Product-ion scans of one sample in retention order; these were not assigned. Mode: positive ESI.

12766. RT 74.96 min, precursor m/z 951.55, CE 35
{"peak_mz": [335.39,458.19,476.22], "abundance": [148,153,999]}

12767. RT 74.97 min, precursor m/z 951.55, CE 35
{"peak_mz": [335.28,415.30,458.14,459.20,476.13,477.27,712.49,789.48,865.27,914.55], "abundance": [129,52,112,80,999,335,57,52,51,85]}

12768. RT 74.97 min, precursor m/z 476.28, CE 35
{"peak_mz": [335.27,336.33,337.36,416.35,417.29,459.34,460.30], "abundance": [186,325,505,40,94,371,999]}

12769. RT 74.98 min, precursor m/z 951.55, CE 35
{"peak_mz": [459.32,476.14,477.24,478.34,657.08,712.51,746.42,791.59,922.65,935.32], "abundance": [197,999,599,131,170,92,89,87,84,95]}

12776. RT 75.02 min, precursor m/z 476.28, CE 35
{"peak_mz": [261.20,335.31,336.37,415.19,416.20,458.20,459.28], "abundance": [48,749,723,85,93,836,999]}

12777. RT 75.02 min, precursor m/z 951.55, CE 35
{"peak_mz": [335.44,458.20,476.17], "abundance": [150,141,999]}

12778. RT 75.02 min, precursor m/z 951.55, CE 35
{"peak_mz": [335.32,458.15,476.16,477.28], "abundance": [220,111,999,76]}

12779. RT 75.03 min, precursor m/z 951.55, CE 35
{"peak_mz": [336.32,405.35,459.34,476.29,477.19,478.18,776.88,779.12,822.95,935.43], "abundance": [520,194,202,761,999,562,276,114,107,107]}

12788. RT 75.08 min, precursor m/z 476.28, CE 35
{"peak_mz": [261.20,335.24,415.13,458.16], "abundance": [61,753,89,999]}

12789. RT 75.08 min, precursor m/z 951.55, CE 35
{"peak_mz": [335.10,458.55,459.29,476.23,477.13,478.02,529.21,695.73,780.42,806.16], "abundance": [361,362,367,999,806,482,252,234,270,157]}

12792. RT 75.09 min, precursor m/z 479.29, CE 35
{"peak_mz": [336.31,337.30,338.23,435.95,459.23,461.08], "abundance": [243,154,368,51,63,999]}

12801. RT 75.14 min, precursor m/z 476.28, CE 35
{"peak_mz": [261.18,335.24,415.20,458.16], "abundance": [47,647,91,999]}

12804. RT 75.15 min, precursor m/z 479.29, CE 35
{"peak_mz": [335.24,336.32,337.31,338.30,418.22,459.20,461.14], "abundance": [52,277,161,360,96,80,999]}

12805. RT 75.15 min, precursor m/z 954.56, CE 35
{"peak_mz": [476.26,477.39,478.29,694.39,712.28,794.93,825.40,911.27,936.56,937.20], "abundance": [999,794,852,490,956,558,477,416,782,261]}

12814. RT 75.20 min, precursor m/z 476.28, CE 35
{"peak_mz": [261.28,335.25,415.27,458.15], "abundance": [64,738,84,999]}

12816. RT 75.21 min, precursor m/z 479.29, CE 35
{"peak_mz": [335.26,336.23,337.28,338.34,418.30,459.22,461.12], "abundance": [51,247,157,403,58,88,999]}

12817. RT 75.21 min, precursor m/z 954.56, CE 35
{"peak_mz": [337.71,458.27,477.16,633.49,694.30,694.91,810.47,895.48,922.33,936.30], "abundance": [870,639,786,478,999,439,473,440,843,923]}

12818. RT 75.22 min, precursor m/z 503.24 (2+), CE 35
{"peak_mz": [458.39,468.34,469.24,472.64,476.16,485.15,529.11,530.07,943.07,944.28], "abundance": [113,112,999,50,616,40,159,637,95,92]}

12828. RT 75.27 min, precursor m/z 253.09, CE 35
{"peak_mz": [128.90,150.90,151.96,197.93,205.93,218.09,226.03,236.03,238.96,253.18], "abundance": [98,999,849,84,137,126,286,777,286,88]}

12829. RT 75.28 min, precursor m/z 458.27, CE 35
{"peak_mz": [154.94,187.18,243.28,261.16,304.41,345.03,413.22,415.12,440.30,441.25], "abundance": [186,74,230,418,433,67,63,999,122,49]}

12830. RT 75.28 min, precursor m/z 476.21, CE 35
{"peak_mz": [261.19,335.26,415.24,458.16], "abundance": [49,797,83,999]}

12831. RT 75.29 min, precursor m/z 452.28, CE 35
{"peak_mz": [311.23,317.19,434.25], "abundance": [999,76,53]}

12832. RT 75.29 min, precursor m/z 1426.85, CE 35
{"peak_mz": [951.13,1180.52,1188.12], "abundance": [258,999,475]}

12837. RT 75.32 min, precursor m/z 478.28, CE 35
{"peak_mz": [335.32,336.32,337.28,416.18,417.18,458.38,459.37,460.22], "abundance": [177,394,601,42,95,66,407,999]}

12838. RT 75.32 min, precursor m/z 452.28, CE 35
{"peak_mz": [311.26,434.13], "abundance": [999,56]}

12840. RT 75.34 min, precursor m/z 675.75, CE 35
{"peak_mz": [447.76,510.83,513.42,559.32,613.36,615.32,639.45,650.36,657.28,658.50], "abundance": [124,164,123,200,118,151,209,267,999,175]}

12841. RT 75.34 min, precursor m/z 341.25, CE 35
{"peak_mz": [325.31], "abundance": [999]}

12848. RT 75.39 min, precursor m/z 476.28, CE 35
{"peak_mz": [261.25,262.26,335.28,336.28,415.18,416.29,458.20,459.28], "abundance": [60,54,534,783,54,88,637,999]}

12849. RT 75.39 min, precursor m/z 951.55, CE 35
{"peak_mz": [335.35,458.22,476.13,616.62,742.30,787.56,788.59,789.63,920.71,933.64], "abundance": [165,256,999,48,67,42,60,70,46,80]}

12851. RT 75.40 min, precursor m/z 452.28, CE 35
{"peak_mz": [192.98,311.23,315.05,317.18,332.48,379.27,393.10,397.19,425.25,434.49], "abundance": [64,999,59,426,67,83,53,270,62,120]}

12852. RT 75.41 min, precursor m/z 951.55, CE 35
{"peak_mz": [335.40,448.32,458.64,476.25,477.10,710.55,790.58,823.85,870.75,935.83], "abundance": [346,131,174,999,410,155,218,139,249,124]}

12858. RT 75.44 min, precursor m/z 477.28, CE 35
{"peak_mz": [335.26,336.35,415.18,416.22,458.16,459.29], "abundance": [442,696,46,107,492,999]}

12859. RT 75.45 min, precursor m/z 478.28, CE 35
{"peak_mz": [335.23,336.27,337.37,416.38,417.26,459.38,460.21], "abundance": [191,279,511,44,65,290,999]}

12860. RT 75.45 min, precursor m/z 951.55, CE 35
{"peak_mz": [458.18,476.23,589.48,641.12,732.92,809.97,822.33,930.15,932.43,933.82], "abundance": [175,999,276,206,315,168,391,297,224,193]}

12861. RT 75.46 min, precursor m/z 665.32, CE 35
{"peak_mz": [358.36,536.19,590.35], "abundance": [41,999,157]}

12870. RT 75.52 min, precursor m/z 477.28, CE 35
{"peak_mz": [335.35,336.35,415.16,416.16,458.21,459.16], "abundance": [476,659,59,69,481,999]}

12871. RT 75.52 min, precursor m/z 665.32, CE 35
{"peak_mz": [536.18,590.45], "abundance": [999,189]}

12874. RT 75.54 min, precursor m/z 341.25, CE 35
{"peak_mz": [325.21], "abundance": [999]}

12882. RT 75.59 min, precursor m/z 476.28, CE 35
{"peak_mz": [261.20,335.25,415.10,458.17], "abundance": [51,826,100,999]}

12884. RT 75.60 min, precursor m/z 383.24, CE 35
{"peak_mz": [277.08,351.18], "abundance": [999,172]}

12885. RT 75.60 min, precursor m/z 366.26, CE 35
{"peak_mz": [105.89,145.15,148.94,163.00,243.13,261.24,279.28,320.18,348.24,349.32], "abundance": [348,61,72,61,415,999,124,112,860,101]}

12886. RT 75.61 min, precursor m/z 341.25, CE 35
{"peak_mz": [325.21], "abundance": [999]}

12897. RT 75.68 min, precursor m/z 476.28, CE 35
{"peak_mz": [261.13,335.23,415.16,458.14], "abundance": [45,821,86,999]}

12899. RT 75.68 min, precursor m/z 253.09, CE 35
{"peak_mz": [129.08,150.89,152.01,166.12,197.82,206.03,224.96,226.04,236.02,239.17], "abundance": [154,944,999,112,126,350,126,281,979,287]}

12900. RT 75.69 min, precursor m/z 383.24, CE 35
{"peak_mz": [277.06,351.16,365.27], "abundance": [999,199,52]}

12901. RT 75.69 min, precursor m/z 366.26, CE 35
{"peak_mz": [105.90,149.06,243.21,244.10,261.16,279.12,320.37,338.23,348.28,349.22], "abundance": [335,94,462,80,948,233,234,106,999,211]}

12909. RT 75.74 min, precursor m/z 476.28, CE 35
{"peak_mz": [261.19,335.24,415.22,458.18], "abundance": [53,871,93,999]}

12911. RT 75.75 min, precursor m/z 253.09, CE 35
{"peak_mz": [129.97,151.02,151.99,205.91,208.00,218.07,226.02,236.05,239.12,253.22], "abundance": [97,999,861,163,160,116,195,480,326,266]}

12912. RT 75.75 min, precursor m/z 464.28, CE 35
{"peak_mz": [231.08,249.23,323.22,403.11,446.20], "abundance": [43,52,790,55,999]}

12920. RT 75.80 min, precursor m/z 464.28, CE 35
{"peak_mz": [231.19,249.09,323.18,446.12], "abundance": [63,79,662,999]}

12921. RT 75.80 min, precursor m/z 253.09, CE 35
{"peak_mz": [128.06,150.98,151.99,198.05,206.11,207.82,218.15,226.09,236.08,239.11], "abundance": [153,955,999,89,280,177,215,214,870,193]}

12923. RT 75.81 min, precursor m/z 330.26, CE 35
{"peak_mz": [277.26,295.08,312.11], "abundance": [42,999,69]}

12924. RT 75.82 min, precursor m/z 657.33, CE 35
{"peak_mz": [204.17,219.09,220.06,275.13,291.17,493.31,495.34,511.24,639.33,640.44], "abundance": [274,175,204,754,511,694,738,999,290,347]}

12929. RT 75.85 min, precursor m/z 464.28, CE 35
{"peak_mz": [249.17,323.31,403.00,446.15], "abundance": [42,611,41,999]}

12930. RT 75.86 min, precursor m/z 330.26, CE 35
{"peak_mz": [295.08,312.16], "abundance": [999,67]}

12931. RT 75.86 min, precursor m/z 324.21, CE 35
{"peak_mz": [268.10], "abundance": [999]}

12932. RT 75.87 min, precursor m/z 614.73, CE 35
{"peak_mz": [456.45,473.51,516.09,571.31,579.40,582.98,587.68,596.17,597.05,605.74], "abundance": [121,104,147,230,234,125,542,744,999,217]}

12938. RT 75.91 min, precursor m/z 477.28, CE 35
{"peak_mz": [262.20,335.34,336.25,416.15,458.45,459.23], "abundance": [43,189,857,79,178,999]}

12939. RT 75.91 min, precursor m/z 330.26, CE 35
{"peak_mz": [295.07], "abundance": [999]}

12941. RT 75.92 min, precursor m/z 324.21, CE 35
{"peak_mz": [268.11], "abundance": [999]}

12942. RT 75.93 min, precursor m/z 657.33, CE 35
{"peak_mz": [204.04,220.04,275.13,291.13,437.16,493.33,495.38,511.26,639.36,640.33], "abundance": [330,249,533,564,200,821,650,999,256,291]}

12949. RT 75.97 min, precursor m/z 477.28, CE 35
{"peak_mz": [335.19,336.27,416.16,458.42,459.22], "abundance": [147,922,80,199,999]}

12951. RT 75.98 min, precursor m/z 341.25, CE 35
{"peak_mz": [325.21], "abundance": [999]}

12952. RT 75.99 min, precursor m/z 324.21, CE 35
{"peak_mz": [268.09], "abundance": [999]}

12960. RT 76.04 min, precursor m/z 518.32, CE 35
{"peak_mz": [183.96,500.32], "abundance": [999,611]}

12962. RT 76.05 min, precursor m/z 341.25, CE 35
{"peak_mz": [325.23], "abundance": [999]}

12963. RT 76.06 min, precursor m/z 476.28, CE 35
{"peak_mz": [262.16,335.13,336.31,406.89,415.26,416.26,459.17], "abundance": [64,126,728,58,58,47,999]}

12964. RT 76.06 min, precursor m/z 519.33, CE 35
{"peak_mz": [183.98,185.03,501.22], "abundance": [999,266,725]}

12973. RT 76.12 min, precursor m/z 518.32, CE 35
{"peak_mz": [183.98,500.36], "abundance": [999,606]}

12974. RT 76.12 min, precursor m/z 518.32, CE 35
{"peak_mz": [184.01,185.00,500.60,501.32], "abundance": [999,233,65,680]}

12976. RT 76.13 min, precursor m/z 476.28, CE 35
{"peak_mz": [261.12,335.28,415.29,458.20], "abundance": [52,999,100,834]}

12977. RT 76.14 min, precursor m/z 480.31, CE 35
{"peak_mz": [183.95,462.34], "abundance": [413,999]}

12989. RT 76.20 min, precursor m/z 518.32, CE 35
{"peak_mz": [183.97,500.33], "abundance": [999,592]}

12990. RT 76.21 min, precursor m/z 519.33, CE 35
{"peak_mz": [183.97,185.05,501.26], "abundance": [999,248,780]}

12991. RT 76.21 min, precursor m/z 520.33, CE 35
{"peak_mz": [183.99,184.96,186.04,501.33,502.37], "abundance": [999,422,233,105,838]}

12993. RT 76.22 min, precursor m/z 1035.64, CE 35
{"peak_mz": [500.37,518.22,532.28,701.29], "abundance": [407,999,84,156]}

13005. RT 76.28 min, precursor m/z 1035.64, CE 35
{"peak_mz": [500.38,518.24,532.32,701.13], "abundance": [430,999,61,136]}

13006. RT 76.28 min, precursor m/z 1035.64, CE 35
{"peak_mz": [500.37,501.43,518.23,519.35,532.26,701.27], "abundance": [358,73,999,212,59,142]}

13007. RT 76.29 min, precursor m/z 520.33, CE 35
{"peak_mz": [183.96,184.96,186.08,500.51,501.56,502.36], "abundance": [999,434,276,51,155,829]}

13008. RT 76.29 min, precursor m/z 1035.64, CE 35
{"peak_mz": [500.36,501.34,502.45,518.32,519.25,520.21,533.32,701.19,702.24,703.24], "abundance": [393,388,98,879,999,278,77,122,165,83]}

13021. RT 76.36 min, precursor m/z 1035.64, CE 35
{"peak_mz": [500.38,518.21,532.30,701.22], "abundance": [414,999,65,116]}

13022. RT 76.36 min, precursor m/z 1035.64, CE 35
{"peak_mz": [500.32,501.39,518.19,519.24,532.23,701.20], "abundance": [327,76,999,200,59,126]}

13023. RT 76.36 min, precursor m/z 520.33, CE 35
{"peak_mz": [183.97,184.94,186.01,502.29], "abundance": [999,397,290,942]}

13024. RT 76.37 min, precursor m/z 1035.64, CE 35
{"peak_mz": [500.35,501.28,502.32,518.21,519.26,520.21,532.29,701.25,702.23,703.31], "abundance": [330,357,90,844,999,277,49,86,188,67]}

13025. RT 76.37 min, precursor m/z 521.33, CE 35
{"peak_mz": [183.97,184.99,185.97,187.05,501.31,502.93,503.53], "abundance": [999,594,664,176,111,319,964]}

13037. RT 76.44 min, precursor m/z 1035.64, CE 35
{"peak_mz": [500.36,501.37,518.23,519.31,532.36,701.20,702.25], "abundance": [384,69,999,183,64,126,42]}

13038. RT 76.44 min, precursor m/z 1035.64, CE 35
{"peak_mz": [500.32,501.37,502.33,518.23,519.26,520.33,533.27,701.22,702.25,977.38], "abundance": [378,398,52,953,999,144,77,93,170,49]}

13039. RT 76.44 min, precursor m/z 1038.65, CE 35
{"peak_mz": [500.35,501.34,502.32,503.49,518.23,519.24,520.22,521.29,533.33,703.27], "abundance": [248,366,232,90,588,999,864,240,96,122]}

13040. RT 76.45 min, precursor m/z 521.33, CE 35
{"peak_mz": [183.99,185.04,186.02,187.00,501.41,502.58,503.40], "abundance": [951,500,614,122,100,230,999]}

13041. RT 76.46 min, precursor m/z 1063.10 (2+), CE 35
{"peak_mz": [500.31,518.33,572.24,675.15,676.24,1035.35,1036.49,1089.28,1606.53,1607.46], "abundance": [256,358,522,999,213,430,211,494,807,348]}

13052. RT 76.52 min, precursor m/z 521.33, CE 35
{"peak_mz": [183.98,184.99,186.04,186.98,501.45,503.31], "abundance": [731,476,509,141,55,999]}

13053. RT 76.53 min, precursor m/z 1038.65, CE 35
{"peak_mz": [500.37,501.36,502.39,503.47,518.28,519.28,520.27,521.29,702.48,703.25], "abundance": [239,299,221,102,682,999,978,182,97,94]}

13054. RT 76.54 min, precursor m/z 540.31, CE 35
{"peak_mz": [481.21], "abundance": [999]}

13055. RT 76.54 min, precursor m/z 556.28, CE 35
{"peak_mz": [317.05,437.05,497.18], "abundance": [45,66,999]}

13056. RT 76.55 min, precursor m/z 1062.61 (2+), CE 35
{"peak_mz": [518.25,572.34,675.27,676.31,1035.37,1088.49,1089.36,1103.50,1606.44,1607.45], "abundance": [369,540,999,283,498,377,712,252,989,506]}

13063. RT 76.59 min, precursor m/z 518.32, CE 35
{"peak_mz": [183.93,500.33], "abundance": [999,565]}

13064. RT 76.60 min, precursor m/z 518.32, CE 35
{"peak_mz": [183.99,184.96,500.33,501.33], "abundance": [999,157,245,483]}

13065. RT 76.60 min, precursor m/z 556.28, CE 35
{"peak_mz": [162.88,497.25], "abundance": [61,999]}

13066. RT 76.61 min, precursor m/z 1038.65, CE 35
{"peak_mz": [500.37,501.37,502.36,518.32,519.24,520.31,521.33,533.21,702.56,979.43], "abundance": [238,522,380,623,945,999,350,135,133,152]}

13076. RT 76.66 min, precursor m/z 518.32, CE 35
{"peak_mz": [183.98,500.44], "abundance": [999,543]}

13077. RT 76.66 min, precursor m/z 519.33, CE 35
{"peak_mz": [183.98,184.94,500.56,501.44], "abundance": [999,222,134,539]}

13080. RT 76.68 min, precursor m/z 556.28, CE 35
{"peak_mz": [497.14], "abundance": [999]}

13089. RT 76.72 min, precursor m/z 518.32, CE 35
{"peak_mz": [183.97,500.36], "abundance": [999,587]}

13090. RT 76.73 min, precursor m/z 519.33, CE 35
{"peak_mz": [183.94,185.03,501.34], "abundance": [999,247,692]}

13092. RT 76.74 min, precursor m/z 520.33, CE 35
{"peak_mz": [183.97,184.97,185.98,501.47,502.43], "abundance": [999,407,287,187,769]}

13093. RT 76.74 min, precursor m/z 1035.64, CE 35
{"peak_mz": [500.43,518.25,532.32,701.24,873.29,976.41], "abundance": [390,999,47,94,42,47]}

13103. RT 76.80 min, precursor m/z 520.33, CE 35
{"peak_mz": [183.97,184.97,186.06,501.43,502.37], "abundance": [999,370,218,330,594]}

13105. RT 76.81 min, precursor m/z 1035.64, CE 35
{"peak_mz": [500.31,518.31,532.39,701.14,873.29,1016.89], "abundance": [338,999,62,76,86,54]}

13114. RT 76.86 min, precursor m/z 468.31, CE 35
{"peak_mz": [184.00,450.36], "abundance": [370,999]}

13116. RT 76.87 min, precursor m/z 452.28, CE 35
{"peak_mz": [223.06,311.34,312.24,317.13,392.36,435.14], "abundance": [45,146,679,77,61,999]}

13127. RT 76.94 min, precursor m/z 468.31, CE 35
{"peak_mz": [183.97,450.32], "abundance": [396,999]}

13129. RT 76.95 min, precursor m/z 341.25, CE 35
{"peak_mz": [325.19], "abundance": [999]}

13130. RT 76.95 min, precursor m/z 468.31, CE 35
{"peak_mz": [183.99,184.96,451.23], "abundance": [249,60,999]}

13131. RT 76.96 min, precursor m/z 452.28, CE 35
{"peak_mz": [290.87,311.15,312.36,317.30,332.44,372.21,392.06,420.96,435.20,443.77], "abundance": [48,48,790,114,86,150,49,56,999,58]}

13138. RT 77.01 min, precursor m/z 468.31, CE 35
{"peak_mz": [184.08,450.31], "abundance": [343,999]}

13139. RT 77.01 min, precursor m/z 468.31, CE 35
{"peak_mz": [184.03,185.03,450.45,451.34], "abundance": [324,93,273,999]}

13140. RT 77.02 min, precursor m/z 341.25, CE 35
{"peak_mz": [325.20], "abundance": [999]}

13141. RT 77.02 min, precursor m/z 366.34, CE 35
{"peak_mz": [307.26], "abundance": [999]}

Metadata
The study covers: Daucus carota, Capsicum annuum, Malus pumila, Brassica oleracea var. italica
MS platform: LTQ-FT (Thermo Fisher Scientific)
This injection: isolate: KDRI2022_SE62_KP002; tissue: stalk and floret; organism: Brassica oleracea var. italica
Project: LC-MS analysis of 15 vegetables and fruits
